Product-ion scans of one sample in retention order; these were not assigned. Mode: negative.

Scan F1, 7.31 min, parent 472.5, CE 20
Ion m/z: 472.3 432.9 328.9 453.0 349.0 392.9 412.9 369.0 373.0 303.3 299.0 307.0 388.9 327.0 245.1 362.9 428.3 353.0 172.1 313.0 309.0 369.2 454.8 345.0 365.0 384.9 301.0 353.4 367.1 311.0 301.1 346.9 386.9 409.0 424.9 428.9
norm. int.: 100.00 89.37 81.67 77.00 62.56 49.77 47.66 34.03 32.33 27.66 25.53 24.25 23.40 22.98 21.70 21.27 21.27 20.42 18.72 18.72 17.45 17.45 17.02 16.59 16.59 15.32 14.89 12.76 12.76 10.63 10.21 10.21 10.21 9.79 8.94 8.51

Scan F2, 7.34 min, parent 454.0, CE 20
Ion m/z: 454.0 434.0 408.2 413.9 393.9 330.0 172.1 374.0 354.0 366.0 310.1 350.0 386.0 326.0 334.0 314.0 306.0 308.0 302.0 313.1 436.0 156.1 299.0 346.0 214.2 321.9 358.0 363.9 199.1 410.4 222.1 368.1 394.4 388.2 370.0 316.0
norm. int.: 100.00 20.53 18.51 17.03 16.05 15.89 14.50 12.39 11.08 8.48 8.31 7.99 7.25 6.44 6.36 6.20 5.62 5.62 5.13 4.40 4.40 4.16 3.91 3.83 3.67 3.67 3.67 3.67 3.50 3.50 3.42 3.34 3.34 3.18 3.10 2.93

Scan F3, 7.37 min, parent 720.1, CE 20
Ion m/z: 719.9 382.9 471.9 720.3 343.0 402.9 387.0 380.0 515.9 303.0 363.0 554.0 325.0 335.2 433.9 536.0 361.0 498.0 379.1 395.0 547.4 619.9 414.9 432.0 475.9 416.0 451.9 358.0 447.1 466.9 332.1 374.0 531.9 499.9 579.8 339.0
norm. int.: 100.00 46.46 46.46 42.58 38.72 34.84 34.20 31.62 31.62 29.69 29.69 29.03 28.39 27.10 26.44 25.81 23.23 23.23 22.58 21.94 21.94 21.94 21.29 21.29 20.64 19.36 19.36 18.07 18.07 18.07 17.42 15.48 15.48 14.84 14.84 14.20

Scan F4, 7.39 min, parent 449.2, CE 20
Ion m/z: 448.9 361.1 305.0 388.9 428.9 408.9 369.0 301.0 345.0 325.0 405.1 349.0 329.0 323.0 341.0 309.1 343.0 403.1 285.0 307.0 321.0 335.0 365.0 303.0 319.0 317.0 380.9 385.0 303.3 347.0 311.0 265.0 327.0 333.0 279.0 362.9
norm. int.: 100.00 37.94 36.40 35.03 34.86 30.30 25.29 20.29 19.96 19.32 18.10 17.59 15.72 14.06 13.02 12.45 10.66 8.67 8.47 8.41 8.34 8.34 8.09 7.25 7.12 6.29 6.29 6.29 5.97 5.97 5.52 5.14 4.88 4.75 4.49 4.49

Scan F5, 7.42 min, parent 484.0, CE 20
Ion m/z: 311.2 483.9 484.2 304.2 312.3 339.9 300.0 404.0 303.2 363.9 384.0 424.0 443.9 463.9 303.3 320.0 342.0 360.9 315.9 379.9 400.0 372.2 395.9 318.0 378.0 348.0 360.1 359.9 302.0 336.1 412.2 143.2 276.1 343.9 113.0 319.1
norm. int.: 100.00 67.29 50.00 33.08 26.10 20.59 19.85 17.29 15.81 15.81 15.81 15.44 13.60 13.60 12.13 12.13 11.03 11.03 10.30 10.30 10.30 8.45 8.09 7.72 7.35 6.62 6.25 5.88 5.51 5.51 5.51 5.15 5.15 4.78 4.41 4.41

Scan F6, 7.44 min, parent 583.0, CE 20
Ion m/z: 582.9 378.9 418.9 359.0 399.0 542.9 482.9 353.0 562.9 339.0 307.1 390.9 458.9 522.8 373.0 438.9 463.0 502.9 375.0 515.0 313.0 393.0 377.9 361.0 416.9 163.0 319.1 397.1 430.8 335.0 301.0 357.1 403.0 414.9 325.0 494.9
norm. int.: 100.00 90.92 51.12 49.44 43.75 39.77 34.08 32.40 30.10 26.15 25.56 25.56 24.43 23.29 22.16 21.02 20.46 18.75 18.18 18.18 17.04 15.34 13.64 13.07 13.07 12.50 11.93 11.93 11.93 11.36 10.23 10.23 10.23 10.23 9.09 8.52

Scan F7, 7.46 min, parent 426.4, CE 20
Ion m/z: 406.9 369.2 426.2 367.0 387.0 347.0 303.0 343.0 319.0 219.0 408.9 283.0 339.0 323.0 169.1 189.0 209.1 307.0 380.2 368.2 406.1 340.9 363.1 316.9 321.0 322.0 345.0 359.0 407.5 195.1 113.3 187.0 300.9 327.0 338.0 366.0
norm. int.: 100.00 68.20 61.22 41.65 39.19 33.87 26.53 24.09 15.52 15.10 15.10 14.70 14.29 13.89 13.47 11.43 11.03 11.03 10.21 9.80 9.80 8.58 8.16 7.76 7.35 7.35 7.35 7.35 7.35 6.53 6.12 6.12 5.72 5.31 5.31 5.31

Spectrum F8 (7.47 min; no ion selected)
Ion m/z: 425.1 558.3 737.6 490.5
norm. int.: 100.00 100.00 35.72 14.28

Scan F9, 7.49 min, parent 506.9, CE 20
Ion m/z: 506.9 486.9 446.9 466.9 343.0 401.0 363.0 317.0 359.0 382.9 323.0 319.1 426.9 386.9 370.9 381.0 315.0 403.0 303.0 353.0 407.0 361.0 423.1 338.9 299.0 331.0 419.0 307.0 319.0 335.0 345.0 378.9 420.9 447.3 366.9 391.0
norm. int.: 100.00 44.56 36.96 34.59 32.23 25.37 25.12 24.40 22.51 22.51 20.14 17.77 17.07 16.82 14.45 14.45 14.22 14.22 13.04 13.04 13.04 11.85 11.14 10.19 9.24 9.00 9.00 7.35 7.35 7.11 7.11 7.11 7.11 7.11 6.87 6.63

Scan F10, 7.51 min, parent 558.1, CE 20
Ion m/z: 557.9 537.9 478.0 454.0 301.1 354.0 329.9 517.9 458.0 393.9 304.1 350.0 385.0 417.9 497.9 310.0 405.9 413.9 326.0 314.0 395.9 260.9 408.0 437.9 320.0 351.9 498.1 306.0 360.1 172.1 340.0 372.0 390.0 459.9 302.0 419.9
norm. int.: 100.00 55.32 50.93 36.47 33.96 31.45 30.20 28.93 28.30 25.78 25.15 25.15 25.15 24.52 24.52 22.01 20.75 20.13 18.87 18.24 18.24 17.61 16.98 16.98 16.36 15.10 15.10 13.83 13.83 13.21 13.21 12.57 12.57 11.95 11.32 11.32

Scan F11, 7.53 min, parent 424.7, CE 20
Ion m/z: 424.9 404.9 384.9 301.0 365.0 344.9 368.2 319.0 325.0 355.0 299.0 317.0 230.9 315.1 357.0 281.0 295.0 321.0 337.0 352.8 237.1 309.1 313.0 140.9 265.0 175.1 234.9 305.1 314.9 361.0 303.6 397.0 339.0 358.9 215.0 229.0
norm. int.: 100.00 33.69 33.15 22.92 16.41 14.82 14.82 13.76 10.05 9.34 8.82 7.23 6.88 6.70 6.00 5.64 5.64 5.47 5.11 4.94 4.59 4.23 4.23 3.70 3.70 3.17 3.00 2.82 2.82 2.82 2.65 2.65 2.47 2.47 1.76 1.76

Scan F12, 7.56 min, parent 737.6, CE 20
Ion m/z: 737.8 737.3 331.3 718.0 534.0 380.9 454.8 420.9 287.3 410.1 493.9 553.9 434.9 513.9 375.1 485.0 467.9 697.8 412.9 454.1 597.9 552.9 353.0 408.0 471.9 399.0 318.1 361.0 481.2 613.9 382.1 593.9 333.0 501.0 508.0 574.1
norm. int.: 100.00 55.32 54.35 51.46 49.51 47.58 44.65 40.77 38.84 37.87 37.87 37.87 36.89 36.89 34.96 34.96 33.01 33.01 30.10 30.10 30.10 28.15 26.22 26.22 26.22 25.24 24.27 24.27 24.27 24.27 23.30 23.30 21.36 21.36 21.36 21.36

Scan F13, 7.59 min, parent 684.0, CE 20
Ion m/z: 683.9 499.9 664.0 623.9 459.9 684.3 644.0 479.9 367.0 543.9 603.9 583.9 478.0 523.9 516.0 520.0 436.0 455.9 476.0 564.0 573.9 307.0 446.0 525.9 440.0 505.9 382.1 327.0 347.0 412.1 451.9 645.9 328.0 332.0 391.0 404.9
norm. int.: 100.00 41.82 41.82 39.16 36.89 33.47 30.81 28.52 27.37 24.72 24.72 24.33 22.81 22.06 21.67 21.67 20.91 20.53 18.63 18.25 18.25 17.87 17.87 17.49 16.74 16.74 16.35 15.97 15.97 15.97 14.83 14.83 14.06 14.06 14.06 14.06

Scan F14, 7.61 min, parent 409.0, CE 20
Ion m/z: 409.0 305.0 389.0 369.0 349.0 309.0 325.0 409.3 329.0 301.0 303.0 321.0 276.9 297.0 363.3 239.0 217.0 311.1 344.9 266.9 340.9 365.0 219.0 255.2 245.0 253.0 343.0 361.0 205.0 299.1 265.0 305.7 321.2 389.5 390.9 225.1
norm. int.: 100.00 49.17 46.04 34.50 29.05 21.95 18.81 17.16 15.52 12.38 10.39 9.90 9.57 7.43 6.93 6.60 6.11 5.61 5.61 5.44 5.44 5.44 5.28 4.46 4.29 4.29 4.29 3.96 3.63 3.63 3.47 3.13 2.97 2.97 2.97 2.80

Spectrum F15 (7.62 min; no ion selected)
Ion m/z: 574.7 724.1 465.8 539.4 477.1 503.4
norm. int.: 100.00 92.87 71.44 71.44 50.00 42.85

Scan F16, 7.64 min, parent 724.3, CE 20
Ion m/z: 724.5 283.3 284.2 664.0 724.0 496.0 559.9 644.1 356.0 427.0 604.0 298.3 306.1 340.9 422.0 470.9 362.3 440.1 255.8 384.9 415.0 454.0 683.9
norm. int.: 100.00 98.88 57.32 37.08 21.35 17.98 12.36 12.36 11.24 11.24 10.11 7.87 7.87 6.74 6.74 6.74 5.62 5.62 4.50 4.50 4.50 4.50 4.50

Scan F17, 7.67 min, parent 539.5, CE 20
Ion m/z: 539.4 539.9 493.2 255.0 281.3 521.1 282.2 500.0 376.0 479.9 372.0 283.3 439.0 440.0 386.9 396.0 415.9 359.0 518.9 336.0 335.0 435.9 354.9 419.9 256.3 393.0 312.1 358.0 371.0 347.0 378.9 519.9 392.0 197.0 347.9 454.9
norm. int.: 100.00 79.98 48.78 44.38 32.69 29.27 28.54 27.08 23.66 23.41 22.68 22.19 20.97 18.77 16.83 15.37 15.37 15.12 14.39 13.90 13.42 13.42 13.17 12.93 12.44 12.44 11.46 11.46 11.22 10.73 10.49 10.49 10.24 10.00 9.75 9.75

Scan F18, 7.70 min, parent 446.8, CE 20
Ion m/z: 446.9 426.9 303.0 323.0 406.9 366.9 387.0 359.0 343.0 347.0 401.1 317.0 283.0 363.0 327.0 319.0 339.0 341.0 383.0 379.0 321.0 307.0 299.0 301.0 398.9 209.0 263.0 305.0 323.4 295.0 175.0 243.0 361.0 349.0 333.0 315.0
norm. int.: 100.00 32.76 26.03 24.67 21.84 21.78 19.96 17.24 15.70 15.53 15.34 12.87 10.69 9.68 8.86 7.50 7.03 6.73 6.26 5.37 5.02 4.66 4.49 4.19 4.13 3.96 3.78 3.60 3.54 3.42 3.37 3.31 3.31 3.13 3.01 2.89

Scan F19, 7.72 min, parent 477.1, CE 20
Ion m/z: 477.0 477.3 396.9 456.9 313.0 376.9 417.0 353.0 373.1 436.9 241.0 332.9 303.0 329.0 389.0 348.9 408.9 371.0 265.0 337.0 341.0 201.1 305.0 356.9 355.0 237.1 366.9 418.9 343.0 374.8 334.9 369.1 372.9 273.0 285.0 289.0
norm. int.: 100.00 85.35 78.66 53.32 51.32 41.33 39.99 38.67 36.01 32.67 27.34 26.66 22.67 22.67 22.67 22.00 22.00 20.67 20.00 20.00 19.34 18.01 17.33 17.33 15.33 14.66 13.33 12.67 12.00 10.00 9.33 9.33 8.67 8.00 8.00 8.00

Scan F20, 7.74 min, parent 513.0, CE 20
Ion m/z: 512.9 452.9 329.0 472.9 492.9 349.0 369.0 412.9 305.0 432.9 408.9 393.0 513.3 309.0 303.0 341.1 345.0 205.2 389.0 301.0 323.0 327.0 405.0 325.0 428.9 347.0 365.0 333.0 424.9 469.1 351.0 317.0 315.0 340.2 380.9 256.2
norm. int.: 100.00 61.47 55.42 54.39 49.88 43.33 41.31 40.55 38.79 35.25 33.76 33.25 31.23 28.71 26.95 26.95 25.95 25.44 22.17 20.40 18.90 18.64 17.38 16.88 16.88 16.37 15.37 14.86 14.86 14.11 13.60 13.10 12.84 12.84 12.84 12.34

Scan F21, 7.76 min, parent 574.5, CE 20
Ion m/z: 514.9 391.0 574.3 347.0 554.9 454.9 410.9 494.9 387.0 408.9 534.9 367.0 430.9 371.0 381.0 450.9 335.0 350.9 331.0 363.0 355.0 339.1 435.0 324.9 399.0 392.9 414.9 353.1 329.0 474.9 402.9 556.9 305.0 360.9 377.0 454.0
norm. int.: 100.00 85.28 83.62 71.33 71.33 66.41 57.39 54.12 52.46 52.46 52.46 47.56 47.56 44.27 42.64 42.64 39.35 38.54 37.71 37.71 36.88 36.08 36.08 31.99 31.99 31.16 30.33 29.52 28.69 27.86 26.23 25.41 24.60 24.60 23.78 23.78

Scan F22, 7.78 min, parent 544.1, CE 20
Ion m/z: 543.9 524.0 544.2 340.0 463.9 419.9 343.9 483.9 312.0 380.2 400.0 444.0 423.9 320.0 503.9 387.9 396.0 383.9 376.0 336.1 368.1 341.0 358.0 267.1 360.0 332.1 328.0 298.0 304.0 403.9 334.0 397.9 186.0 352.0 379.9 526.0
norm. int.: 100.00 72.61 44.14 41.89 40.77 39.67 36.30 35.21 30.18 30.18 30.18 29.61 27.37 26.25 25.71 25.15 24.02 22.90 22.35 20.12 19.56 18.43 18.43 15.64 15.64 15.09 14.53 13.40 13.40 13.40 12.85 12.85 12.29 12.29 11.18 10.61

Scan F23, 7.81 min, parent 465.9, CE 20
Ion m/z: 466.0 466.3 446.0 302.0 425.9 342.0 318.0 293.1 386.0 406.0 322.0 366.0 360.0 422.3 320.0 420.2 346.0 359.0 326.0 338.0 402.0 193.1 362.0 332.0 306.0 317.0 172.1 358.0 236.2 253.1 354.1 364.0 378.0 300.0 301.0 360.2
norm. int.: 100.00 43.87 33.76 30.76 29.20 29.05 26.93 25.37 25.37 22.22 21.66 18.95 18.09 15.81 15.38 14.67 11.96 11.68 11.54 10.40 10.40 10.11 9.12 8.12 7.98 7.98 6.84 6.84 6.56 6.56 6.56 6.41 6.41 5.98 5.70 5.41

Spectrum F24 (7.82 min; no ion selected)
Ion m/z: 723.8 642.2 508.4 479.0 549.1 476.0
norm. int.: 100.00 12.26 6.60 5.66 4.72 3.78

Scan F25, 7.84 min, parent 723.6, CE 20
Ion m/z: 723.5 283.3 457.4 283.9 448.0 449.1 457.2
norm. int.: 100.00 67.63 8.02 2.67 2.14 2.14 2.14

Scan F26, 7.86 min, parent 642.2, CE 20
Ion m/z: 562.0 454.1 426.9 642.3 398.0 343.9 358.0 403.9 460.0 541.9
norm. int.: 100.00 35.55 24.44 17.77 13.33 11.11 8.89 8.89 8.89 8.89

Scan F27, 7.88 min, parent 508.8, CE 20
Ion m/z: 508.9 448.9 325.0 468.9 488.9 428.9 405.0 345.0 365.0 408.9 368.9 301.0 305.0 256.2 388.9 381.0 490.9 323.0 341.0 362.9 335.1 318.9 349.0 384.9 299.0 410.9 316.9 293.0 347.0 391.1 423.3 272.9 353.0 424.9 321.0 366.8
norm. int.: 100.00 31.27 29.93 28.78 28.22 27.64 21.69 21.50 15.93 15.93 14.39 13.24 12.09 11.90 11.52 10.94 10.75 10.36 10.17 9.41 9.21 9.02 8.64 8.45 7.68 7.48 7.29 7.10 6.91 6.91 6.91 6.52 6.52 6.34 6.14 6.14

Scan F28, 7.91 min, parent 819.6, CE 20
Ion m/z: 819.4 281.3 533.9 526.9 595.9 759.8 473.2 802.1 448.9 517.9 636.0 574.8 594.0 360.0 415.1 444.0 451.9 497.1 543.9 283.3 493.2 819.9 303.2 403.0 473.1 571.9 653.9 736.9 436.0 411.2 524.9 554.9 719.9 388.9 398.0 466.9
norm. int.: 100.00 71.63 56.74 49.24 41.80 40.31 38.79 37.30 35.82 35.82 29.86 28.37 28.37 26.86 26.86 26.86 23.88 23.88 23.88 22.39 22.39 22.39 17.91 17.91 17.91 17.91 17.91 17.91 16.42 14.93 14.93 14.93 14.93 13.43 13.43 13.43

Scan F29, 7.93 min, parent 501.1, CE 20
Ion m/z: 501.1 460.9 357.0 376.9 401.0 336.9 440.9 480.9 335.0 420.8 316.9 340.9 417.1 309.2 360.9 380.9 379.0 297.0 313.1 391.0 305.0 396.9 410.9 311.0 355.1 357.4 455.2 319.2 395.0 414.9 272.9 249.0 351.0 435.0 482.9 244.9
norm. int.: 100.00 15.92 15.20 12.73 10.13 9.84 9.41 7.09 6.08 5.79 5.50 5.36 4.92 4.78 4.63 4.49 3.91 3.62 3.33 3.33 3.18 3.18 3.18 3.04 2.89 2.89 2.46 2.31 2.31 2.31 2.17 2.03 2.03 2.03 2.03 1.74

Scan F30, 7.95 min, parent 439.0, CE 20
Ion m/z: 438.9 439.2 419.0 378.9 399.0 358.9 355.0 335.0 339.1 315.0 319.0 338.2 265.2 391.0 395.3 421.0 393.2 257.0 331.0 333.0 267.0 313.0 371.0 317.0 299.0 351.0 411.0 311.0 229.0 275.0 233.0 295.0 321.0 329.0 221.0 291.0
norm. int.: 100.00 73.58 64.55 60.94 51.66 42.04 33.64 33.33 26.12 23.43 23.43 21.92 17.42 17.42 17.11 16.82 14.71 12.61 12.31 11.41 11.11 10.21 9.91 8.71 7.81 7.51 7.21 6.91 6.60 6.30 6.01 6.01 5.71 5.71 5.40 5.40

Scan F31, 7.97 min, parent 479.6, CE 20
Ion m/z: 479.3 480.0 405.2 400.1 419.9 168.0 439.9 388.1 316.0 383.1 324.0 376.1 433.2 315.2 346.0 419.0 460.0 225.0 336.0 363.1 166.0 352.0 406.3 433.6 335.0 313.9 411.2 416.0 308.0 166.2 312.1 318.1 332.1 412.3 172.0 311.0
norm. int.: 100.00 55.32 44.65 39.62 32.71 27.66 23.90 20.75 15.10 15.10 13.83 13.83 11.95 11.32 11.32 11.32 11.32 9.44 9.44 9.44 8.81 8.81 8.81 7.55 6.92 6.29 6.29 6.29 5.66 5.03 5.03 5.03 5.03 4.40 3.78 3.78

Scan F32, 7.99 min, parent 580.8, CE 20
Ion m/z: 580.9 396.9 540.9 457.0 436.9 560.9 433.0 500.9 416.9 521.0 460.9 377.0 408.9 476.9 392.9 481.0 337.1 331.0 349.0 353.0 333.0 496.9 434.9 359.0 325.0 335.0 370.9 357.0 412.9 421.0 369.0 315.0 505.2 299.1 317.0 415.0
norm. int.: 100.00 61.08 41.94 37.70 34.64 31.91 31.01 28.56 26.76 26.15 25.83 24.01 22.50 22.50 20.36 19.46 17.32 15.81 15.20 15.20 14.89 14.89 14.59 13.38 12.77 12.77 12.46 12.16 11.85 11.85 11.55 10.94 10.94 10.33 10.03 9.73

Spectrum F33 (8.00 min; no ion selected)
Ion m/z: 723.9 974.8 509.9 445.5 642.4 495.7 737.3
norm. int.: 100.00 18.75 17.50 10.00 6.25 3.75 3.75

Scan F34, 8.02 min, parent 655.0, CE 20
Ion m/z: 654.9 471.0 490.9 634.9 594.9 655.1 347.0 431.0 510.9 534.9 432.9 614.9 383.0 391.0 425.0 450.9 530.9 466.9 393.0 406.9 422.9 371.0 418.9 464.9 387.0 427.0 448.9 339.0 442.9 410.9 375.1 574.9 514.9 380.9 481.0 462.9
norm. int.: 100.00 74.41 51.61 46.51 45.58 41.87 39.06 39.06 39.06 39.06 34.89 33.96 33.50 33.03 31.15 30.22 28.37 26.51 24.65 24.18 24.18 22.79 21.86 21.40 20.94 20.94 20.94 19.53 19.53 19.07 18.60 18.60 18.14 17.21 17.21 16.75

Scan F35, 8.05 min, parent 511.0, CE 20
Ion m/z: 510.9 450.9 490.9 347.0 471.0 327.0 430.9 386.9 410.9 343.0 367.0 323.0 307.0 492.9 371.1 303.0 349.0 442.9 339.0 319.0 400.9 384.9 357.0 511.4 373.1 305.0 301.1 333.0 351.0 390.9 329.1 315.1 341.2 407.0 465.2 331.0
norm. int.: 100.00 47.00 44.80 36.28 31.86 30.91 29.03 19.24 18.93 18.30 18.30 17.66 17.03 14.51 12.94 12.62 12.62 11.67 11.36 11.04 11.04 10.72 10.41 10.41 9.78 9.15 8.51 8.51 8.51 8.51 8.20 7.57 7.57 7.57 7.57 7.26

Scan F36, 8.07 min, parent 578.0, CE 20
Ion m/z: 577.9 370.0 477.9 557.9 537.9 517.9 497.9 393.9 321.2 430.0 374.0 326.1 341.4 458.0 354.0 301.0 454.0 391.9 405.9 329.9 261.0 312.1 172.2 325.0 366.0 414.0 437.9 345.0 390.0 255.0 340.3 383.9 368.0 493.9 385.9 411.9
norm. int.: 100.00 25.54 24.38 21.47 17.99 17.60 17.02 16.05 15.09 14.70 14.50 14.12 13.34 11.80 11.02 10.64 10.64 10.06 9.86 9.67 9.09 9.09 8.90 8.90 8.90 8.90 8.90 8.70 8.70 8.51 8.32 8.12 7.74 7.74 7.35 7.16

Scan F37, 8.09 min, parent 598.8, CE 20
Ion m/z: 598.9 414.9 579.0 538.9 368.2 474.9 375.0 454.9 390.9 519.0 327.0 413.0 558.9 369.0 402.9 498.9 351.0 331.0 361.0 411.0 329.1 389.0 341.1 434.9 372.9 339.0 510.9 580.8 419.0 458.9 478.9 365.0 357.1 438.9 337.0 393.0
norm. int.: 100.00 71.44 56.74 51.17 43.65 41.26 37.70 36.50 34.13 31.74 30.57 30.57 29.76 28.56 26.20 26.20 23.41 22.22 22.22 22.22 21.83 21.42 21.03 21.03 20.63 19.45 19.45 19.04 16.66 16.66 16.66 16.27 15.87 15.87 15.08 14.69

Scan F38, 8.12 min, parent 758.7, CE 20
Ion m/z: 474.2 758.9 473.3 355.6 486.9 574.8 738.9 614.9 409.0 457.1 554.9 365.1 451.0 522.9 698.9 453.0 534.9 440.9 491.0 598.8 458.9 650.8 718.8 389.0 493.0 373.0 390.9 429.0 383.0 419.0 525.0 531.0 551.0 552.9 481.0 485.0
norm. int.: 100.00 90.48 77.78 71.44 61.91 57.13 57.13 53.96 41.26 41.26 41.26 39.67 39.67 38.09 38.09 34.91 34.91 33.33 33.33 33.33 31.74 31.74 30.15 28.56 28.56 26.98 26.98 26.98 25.39 25.39 25.39 25.39 25.39 25.39 23.80 23.80

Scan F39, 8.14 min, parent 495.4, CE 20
Ion m/z: 495.0 495.3 351.0 331.0 474.9 454.9 388.9 434.9 311.0 319.9 211.1 327.0 346.9 303.0 391.0 323.1 154.1 355.0 363.1 414.9 332.0 328.9 427.2 305.0 349.0 313.1 370.9 413.0 307.0 309.0 369.0 427.4 408.9 283.3 325.0 307.9
norm. int.: 100.00 91.85 45.68 41.36 39.43 36.06 33.18 29.81 25.00 24.52 23.56 22.12 22.12 20.19 19.23 18.27 17.31 15.87 15.87 15.87 15.38 14.90 14.43 13.46 13.46 12.02 12.02 12.02 11.54 11.54 11.54 10.58 10.10 9.14 9.14 8.65

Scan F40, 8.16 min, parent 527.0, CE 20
Ion m/z: 526.9 506.9 323.0 466.9 343.0 363.0 486.9 336.9 446.9 423.0 481.2 383.0 421.0 403.0 426.9 359.0 339.0 315.0 354.9 319.0 527.4 374.9 387.0 407.0 321.0 378.9 401.0 381.1 373.0 366.9 394.9 508.9 341.0 311.0 335.0 307.0
norm. int.: 100.00 32.32 29.81 29.08 28.20 26.93 25.68 22.08 19.75 19.21 19.03 18.85 18.13 16.33 15.26 14.90 14.54 14.00 13.82 12.74 11.31 11.13 10.59 10.59 9.88 9.52 9.52 8.44 8.26 7.72 7.54 7.54 7.36 7.18 7.00 6.82

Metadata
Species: Mus musculus
MS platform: ABI Sciex 5500 QTrap
This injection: time: embryonic day 18.5; material: embryonic eye lens; method: precursor scan 283, negative mode, C18; genotype: Gpx4 knockout; chromatography: Reversed phase; Thermo Accucore C18 (100 x 4.6mm, 2um)
Project: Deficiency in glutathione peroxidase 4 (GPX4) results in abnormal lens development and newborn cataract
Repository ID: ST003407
